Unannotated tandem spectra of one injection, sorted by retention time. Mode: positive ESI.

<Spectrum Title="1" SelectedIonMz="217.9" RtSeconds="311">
<Mz>71.9 90.8 118.0 120.1 128.6 132.2 136.1 143.0 143.9 156.8 160.0 160.9 169.3 172.2 173.1 177.8 188.9 190.2 193.2 194.5 200.7 201.9 203.0 203.8 205.0 206.9 209.9 212.7 217.7</Mz>
<relInt>7 7 12 3 9 5 4 2 7 9 2 16 1 6 6 1 28 11 3 5 100 1 1 2 9 7 2 2 9</relInt>
</Spectrum>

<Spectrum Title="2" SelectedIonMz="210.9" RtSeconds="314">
<Mz>70.0 70.9 85.3 86.0 93.0 95.8 97.6 104.9 108.9 113.9 126.1 126.8 128.7 131.0 132.7 138.0 141.0 146.8 154.3 155.0 163.1 165.1 166.0 166.9 168.3 175.0 181.2 183.0 186.7 191.9 193.0 194.1 195.3 196.0 200.2 201.9</Mz>
<relInt>33 9 8 38 2 4 4 3 5 3 2 24 3 2 2 20 15 18 5 16 2 6 3 4 4 30 3 82 3 6 100 33 4 4 4 3</relInt>
</Spectrum>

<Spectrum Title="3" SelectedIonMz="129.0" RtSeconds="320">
<Mz>43.9 72.1 89.0 96.8 101.0 109.9 110.9 111.9 113.9 120.0 128.8</Mz>
<relInt>4 2 1 1 14 3 100 2 1 1 15</relInt>
</Spectrum>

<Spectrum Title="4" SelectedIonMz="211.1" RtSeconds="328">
<Mz>70.0 71.0 81.2 85.9 93.0 100.9 108.5 110.1 111.1 112.7 118.5 120.8 126.9 128.9 130.7 138.3 139.9 140.9 146.6 147.2 154.8 157.0 162.6 164.9 166.1 167.1 168.0 169.0 174.8 181.7 182.9 192.0 192.9 194.0 204.6 211.3</Mz>
<relInt>24 6 3 13 2 2 4 2 7 1 2 2 25 14 3 2 1 10 4 8 13 8 2 3 3 3 3 3 11 2 55 3 100 8 3 2</relInt>
</Spectrum>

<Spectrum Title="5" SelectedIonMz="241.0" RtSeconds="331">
<Mz>82.9 107.7 127.1 132.8 142.9 146.2 148.9 149.7 166.8 167.8 168.9 171.0 173.2 184.2 184.9 187.0 190.3 191.1 194.4 195.1 196.8 198.2 205.1 208.8 212.1 213.1 216.5 217.8 223.1 226.3 226.9 229.4 235.9 236.6 238.6 240.8</Mz>
<relInt>7 13 32 10 9 13 11 6 9 7 12 33 13 18 16 12 57 44 11 15 20 20 16 37 16 59 9 13 58 47 100 10 14 5 8 12</relInt>
</Spectrum>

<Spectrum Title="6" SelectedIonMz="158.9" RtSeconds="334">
<Mz>67.2 79.0 81.0 88.8 96.9 98.8 101.1 106.9 112.1 114.5 116.9 123.0 124.7 128.8 130.9 133.0 134.9 140.7 142.0 143.8 144.9 146.7 148.1 148.8 158.9</Mz>
<relInt>2 24 7 5 29 3 1 4 2 4 12 1 46 21 100 4 7 17 4 2 1 11 1 6 5</relInt>
</Spectrum>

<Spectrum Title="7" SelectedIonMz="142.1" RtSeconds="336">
<Mz>43.0 43.9 81.1 84.0 85.7 99.0 112.9 114.1 123.9 130.3 131.6</Mz>
<relInt>3 100 3 14 11 12 1 4 2 5 4</relInt>
</Spectrum>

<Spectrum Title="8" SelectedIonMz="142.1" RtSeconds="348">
<Mz>43.8 53.9 57.9 73.9 77.0 83.7 85.3 90.7 94.8 98.8 112.5 113.9 122.7 124.1 131.7 141.8</Mz>
<relInt>100 7 2 8 4 54 10 4 2 34 2 10 12 16 25 6</relInt>
</Spectrum>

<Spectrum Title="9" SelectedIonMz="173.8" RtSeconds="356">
<Mz>57.7 109.1 116.1 117.9 131.0 132.0 140.9 145.4 148.7 149.7 154.9 155.9 157.8 158.9 161.2 162.6 171.1 173.6</Mz>
<relInt>4 2 1 10 3 1 3 4 3 12 11 100 2 3 8 1 1 4</relInt>
</Spectrum>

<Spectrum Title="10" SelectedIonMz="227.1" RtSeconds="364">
<Mz>70.0 83.8 84.7 86.0 95.0 99.8 107.1 112.7 114.0 120.7 137.9 139.7 142.0 153.2 166.9 171.1 172.5 175.6 176.6 179.6 180.3 181.0 181.8 183.2 184.0 190.6 194.9 199.0 208.4 209.1 209.9 217.4 218.4 223.4 227.2</Mz>
<relInt>1 2 2 21 2 6 2 2 2 2 2 1 4 12 2 4 5 6 4 4 8 35 3 2 1 4 3 23 2 100 6 1 1 3 2</relInt>
</Spectrum>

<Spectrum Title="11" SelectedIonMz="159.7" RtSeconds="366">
<Mz>55.9 63.1 72.0 73.2 73.8 78.5 81.1 88.8 96.7 103.8 111.8 113.5 114.6 123.0 124.9 128.8 131.0 131.8 134.8 135.7 141.8 143.0 145.0 146.7 147.7 153.6 159.9</Mz>
<relInt>3 3 4 2 2 3 12 37 16 5 3 15 3 14 18 45 100 4 9 2 34 4 2 84 3 8 6</relInt>
</Spectrum>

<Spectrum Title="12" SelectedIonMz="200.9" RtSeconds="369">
<Mz>100.1 100.9 110.1 110.9 127.0 128.1 128.8 130.8 146.2 146.8 158.8 164.9 182.9 197.0 200.9</Mz>
<relInt>1 3 3 17 1 11 100 1 2 17 1 2 42 1 1</relInt>
</Spectrum>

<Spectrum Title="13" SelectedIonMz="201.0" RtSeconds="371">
<Mz>83.1 101.0 110.8 127.5 128.7 146.2 146.8 152.9 164.8 181.8 182.9</Mz>
<relInt>1 4 14 2 100 1 25 3 2 2 27</relInt>
</Spectrum>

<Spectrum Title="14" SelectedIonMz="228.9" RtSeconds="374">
<Mz>71.1 82.7 100.7 110.2 110.8 115.1 122.8 126.9 127.8 128.8 140.9 146.8 171.0 183.1 192.9 200.0 210.2 210.9 229.0</Mz>
<relInt>2 4 3 1 4 1 1 3 3 67 17 63 2 3 17 1 14 100 1</relInt>
</Spectrum>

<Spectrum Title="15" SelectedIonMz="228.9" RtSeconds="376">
<Mz>67.7 70.8 82.6 100.9 110.8 126.1 127.1 128.0 128.8 140.9 145.9 146.8 156.9 167.2 171.4 174.9 182.9 193.0 210.1 210.9 228.7</Mz>
<relInt>5 2 3 6 7 2 2 3 69 20 2 81 1 1 4 5 1 15 10 100 1</relInt>
</Spectrum>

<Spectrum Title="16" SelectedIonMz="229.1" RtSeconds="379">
<Mz>71.0 82.9 100.9 110.9 128.3 128.9 133.1 140.8 142.9 146.0 146.7 182.8 192.9 210.0 210.9</Mz>
<relInt>4 3 6 10 7 42 1 10 1 2 51 1 8 5 100</relInt>
</Spectrum>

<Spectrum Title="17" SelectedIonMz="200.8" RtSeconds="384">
<Mz>100.1 101.0 110.8 128.8 146.7 152.8 154.9 158.7 164.8 172.8 176.6 182.9 196.7</Mz>
<relInt>1 2 15 100 29 2 1 1 3 2 5 32 1</relInt>
</Spectrum>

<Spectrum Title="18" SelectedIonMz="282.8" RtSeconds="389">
<Mz>109.0 157.4 188.8 207.8 212.0 218.8 221.8 222.8 225.2 228.7 231.1 232.0 233.0 233.9 234.5 235.1 236.2 237.9 240.8 241.4 245.8 252.5 253.3 254.2 254.8 256.5 258.8 259.5 261.0 262.1 263.0 264.3 265.3 269.1 277.1 282.6</Mz>
<relInt>7 3 2 3 6 100 5 3 1 10 6 5 4 5 2 6 65 2 2 1 2 3 2 8 3 3 15 43 1 3 4 8 12 11 2 12</relInt>
</Spectrum>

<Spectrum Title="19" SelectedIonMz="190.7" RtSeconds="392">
<Mz>55.0 69.4 70.1 71.0 97.0 109.0 110.4 113.9 114.8 118.7 120.4 124.9 130.2 130.9 135.0 136.0 137.0 144.2 144.9 148.9 157.3 158.8 160.3 160.9 162.9 165.8 166.8 167.7 172.2 172.9 175.0 176.2 176.8 179.1 187.5 190.3</Mz>
<relInt>4 3 7 86 49 12 14 2 5 2 5 7 3 65 2 3 11 4 2 100 3 57 4 93 11 7 67 3 7 47 2 8 15 3 9 4</relInt>
</Spectrum>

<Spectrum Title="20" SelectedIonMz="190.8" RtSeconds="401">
<Mz>70.9 95.4 96.9 108.4 109.1 111.0 114.2 114.9 117.0 117.7 119.8 123.1 124.9 127.7 131.0 132.9 135.0 136.9 144.3 146.4 147.8 148.9 154.8 159.0 160.2 161.0 162.0 162.9 165.1 166.7 172.8 174.2 176.0 176.9 187.8 189.1</Mz>
<relInt>67 5 47 3 9 4 5 4 3 3 6 5 2 2 47 10 13 4 4 5 4 69 2 100 9 45 9 2 7 60 23 2 4 5 6 2</relInt>
</Spectrum>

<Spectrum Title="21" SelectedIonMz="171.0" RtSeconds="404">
<Mz>58.2 71.9 88.9 91.9 109.8 111.3 112.1 114.0 123.1 125.9 139.8 143.0 146.9 151.5 153.1 154.0 155.9 158.2 168.2 170.8</Mz>
<relInt>2 3 8 5 3 3 2 100 2 4 3 4 5 2 15 24 1 2 1 2</relInt>
</Spectrum>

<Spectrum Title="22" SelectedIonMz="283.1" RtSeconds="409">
<Mz>126.9 163.2 176.9 182.2 218.9 223.7 228.6 230.3 231.6 232.7 234.4 235.6 236.6 238.1 240.4 241.2 242.8 246.8 253.6 255.2 256.2 259.0 259.7 264.9 266.7 268.5 272.4 277.9 278.9 280.0 281.5</Mz>
<relInt>1 1 2 3 100 3 2 7 3 16 18 7 28 1 5 4 2 1 1 2 2 23 27 5 3 4 2 5 2 4 5</relInt>
</Spectrum>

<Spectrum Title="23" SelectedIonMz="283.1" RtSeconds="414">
<Mz>95.1 108.8 110.4 125.0 136.1 162.8 167.2 171.9 181.2 185.0 190.7 198.8 208.5 209.1 213.1 217.7 218.9 232.4 233.2 234.7 235.7 236.5 239.0 240.7 247.1 251.9 253.6 254.9 258.7 259.7 265.1 270.3 271.1 276.4 282.8</Mz>
<relInt>1 3 2 3 2 2 1 3 2 2 1 2 3 5 2 1 100 10 6 20 27 49 3 2 4 3 5 4 10 36 9 3 10 4 1</relInt>
</Spectrum>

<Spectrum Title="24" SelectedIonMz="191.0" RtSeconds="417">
<Mz>57.8 70.9 96.9 109.0 110.9 113.1 114.0 114.8 118.0 119.0 121.2 123.8 124.6 130.4 131.1 132.8 133.8 134.9 136.8 143.4 146.9 148.8 150.7 158.8 160.9 162.9 164.0 165.8 166.7 167.5 169.8 172.1 173.1 178.5 184.5</Mz>
<relInt>1 92 45 14 4 10 6 6 10 4 2 1 7 14 28 1 14 3 23 3 4 65 3 66 28 2 6 19 100 9 3 5 22 2 9</relInt>
</Spectrum>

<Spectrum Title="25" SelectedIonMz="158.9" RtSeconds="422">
<Mz>70.9 78.6 88.8 89.9 96.8 101.5 106.8 107.9 112.0 114.0 114.7 116.7 122.9 124.7 128.8 131.0 132.6 135.7 139.8 140.7 141.6 142.3 144.9 146.4 147.5 148.7 159.1</Mz>
<relInt>5 16 29 3 28 6 27 6 3 13 23 6 6 100 80 53 11 19 3 18 7 6 6 36 5 23 8</relInt>
</Spectrum>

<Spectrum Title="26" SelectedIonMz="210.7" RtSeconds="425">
<Mz>69.5 70.1 70.8 84.5 85.2 86.0 97.1 99.2 110.0 111.5 114.0 124.2 126.3 127.1 128.8 136.6 138.3 138.9 140.9 147.0 149.1 149.8 152.9 155.0 165.5 166.3 167.1 168.8 175.2 181.7 183.0 184.0 190.6 193.0 194.1 200.7</Mz>
<relInt>7 21 2 2 3 22 1 1 1 2 2 3 3 2 7 2 9 2 4 7 2 1 2 18 2 3 4 2 5 4 100 2 2 53 18 3</relInt>
</Spectrum>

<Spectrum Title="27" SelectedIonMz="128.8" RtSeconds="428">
<Mz>42.3 43.4 44.3 69.1 82.1 83.0 84.3 86.1 100.2 101.0 109.3 110.8 111.8 128.8</Mz>
<relInt>3 4 1 3 4 4 4 2 3 11 6 100 9 17</relInt>
</Spectrum>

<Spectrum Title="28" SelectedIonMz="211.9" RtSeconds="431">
<Mz>69.9 71.0 86.0 86.8 100.9 108.7 113.8 114.6 117.2 127.0 128.8 133.0 138.0 139.2 139.9 141.1 146.8 151.2 152.0 154.9 157.2 165.7 167.1 168.1 169.1 170.1 175.0 177.0 180.9 182.4 183.0 184.0 193.0 194.2 195.0 211.9</Mz>
<relInt>53 15 39 3 2 5 2 4 6 24 6 2 9 4 4 7 4 8 3 12 9 3 6 4 4 4 4 4 8 7 100 9 73 27 34 7</relInt>
</Spectrum>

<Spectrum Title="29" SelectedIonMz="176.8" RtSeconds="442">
<Mz>95.0 106.0 116.9 121.0 132.4 134.3 135.0 147.2 149.0 150.1 157.4 158.2 159.0 173.0 174.8 176.8</Mz>
<relInt>3 3 1 5 1 4 14 4 6 3 2 6 100 5 3 80</relInt>
</Spectrum>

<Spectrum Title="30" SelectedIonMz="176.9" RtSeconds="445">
<Mz>130.8 132.1 134.9 146.9 149.1 156.9 158.2 159.0 159.6 175.3 176.8</Mz>
<relInt>1 2 7 1 2 1 12 100 3 3 84</relInt>
</Spectrum>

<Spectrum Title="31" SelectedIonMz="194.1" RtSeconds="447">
<Mz>57.9 70.9 80.9 94.0 106.0 110.8 122.2 123.0 124.2 129.7 134.9 135.7 137.1 138.0 147.0 150.8 153.8 165.0 168.9 170.0 175.1 175.9 176.8 186.8 193.9</Mz>
<relInt>11 2 2 3 1 1 2 3 1 1 100 2 3 12 1 5 1 5 3 1 6 4 4 1 4</relInt>
</Spectrum>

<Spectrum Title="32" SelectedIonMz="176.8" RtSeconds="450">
<Mz>79.1 92.9 119.8 132.7 134.4 135.0 147.2 148.9 153.4 157.9 158.9 160.1 163.0 166.9 176.9</Mz>
<relInt>3 1 2 2 1 10 4 6 2 4 100 1 2 2 64</relInt>
</Spectrum>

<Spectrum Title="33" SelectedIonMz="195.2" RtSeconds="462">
<Mz>58.0 94.1 124.9 134.0 135.0 135.9 137.9 139.0 150.3 151.8 152.9 164.9 175.0 175.8 177.8</Mz>
<relInt>22 4 4 5 100 17 25 3 2 1 10 2 1 6 1</relInt>
</Spectrum>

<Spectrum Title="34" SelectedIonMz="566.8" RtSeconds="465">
<Mz>210.2 341.2 367.8 383.7 421.7 429.9 437.7 460.7 464.1 481.4 486.3 495.5 497.8 508.9 511.9 516.7 524.2 530.0 531.0 536.3 537.7 547.8 548.8 556.2 566.9</Mz>
<relInt>81 45 65 28 30 65 73 16 5 22 56 22 19 11 58 94 26 14 54 25 65 93 34 100 86</relInt>
</Spectrum>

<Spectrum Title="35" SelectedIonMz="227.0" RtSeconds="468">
<Mz>67.9 78.8 86.1 100.0 112.1 124.3 136.2 138.9 143.0 147.9 153.0 167.2 168.8 169.7 171.2 181.0 182.2 183.0 190.9 197.0 198.5 199.1 202.5 209.1 210.1 217.6 221.0 226.9</Mz>
<relInt>2 2 19 8 2 2 3 2 1 1 2 2 3 2 6 10 3 3 1 3 12 10 3 100 5 2 4 9</relInt>
</Spectrum>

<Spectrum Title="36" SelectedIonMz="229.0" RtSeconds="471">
<Mz>71.0 81.2 83.0 86.9 101.1 110.8 126.7 128.2 128.9 138.6 140.8 146.2 146.9 164.9 166.8 169.7 183.0 187.5 193.0 197.2 200.1 201.0 205.7 207.8 208.5 210.3 211.0 228.8</Mz>
<relInt>2 1 4 2 8 9 3 9 82 2 18 13 71 2 1 2 5 1 19 1 5 1 2 1 2 27 100 5</relInt>
</Spectrum>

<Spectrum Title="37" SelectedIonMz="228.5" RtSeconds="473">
<Mz>86.0 87.1 99.3 117.0 126.0 128.9 129.6 133.1 134.7 140.2 142.7 145.8 146.7 148.9 153.0 158.8 170.0 172.1 178.9 182.0 183.1 184.3 186.2 186.9 192.0 193.3 200.0 201.0 203.2 204.4 210.1 211.0 212.4 217.6 228.6</Mz>
<relInt>18 9 8 1 7 1 6 16 12 7 4 8 9 5 8 6 22 4 2 6 13 6 13 48 9 4 4 15 2 15 50 100 12 1 23</relInt>
</Spectrum>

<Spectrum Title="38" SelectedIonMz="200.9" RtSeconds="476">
<Mz>72.1 100.0 100.9 110.8 123.1 126.8 127.6 128.8 136.7 146.8 152.7 154.9 158.8 159.9 164.8 173.0 176.5 182.9</Mz>
<relInt>2 2 4 24 1 3 5 100 2 22 2 13 1 1 3 4 2 74</relInt>
</Spectrum>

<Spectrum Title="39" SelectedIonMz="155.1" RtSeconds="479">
<Mz>70.0 82.0 98.9 112.9 126.1 127.0 127.9 138.2</Mz>
<relInt>39 13 18 2 3 100 4 2</relInt>
</Spectrum>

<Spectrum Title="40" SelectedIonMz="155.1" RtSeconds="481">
<Mz>69.9 82.0 96.8 98.9 110.1 127.0 137.9 140.3</Mz>
<relInt>25 6 2 12 2 100 2 2</relInt>
</Spectrum>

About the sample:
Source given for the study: lichen-associated bacterial communities
Acquired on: Ion trap LC/MS Thermo
Preparation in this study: Bacterial extracts analysed by LC-MS on a Thermo ion trap instrument in positive ionisation mode.
Study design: Extracts of bacteria associated with lichens were profiled by LC-MS in positive mode. The design has no explicit treatment groups; each run is a different isolate or community.
Method: positive mode, ion trap LC-MS
Project: lichen-associated bacterial communities extracts positive mode
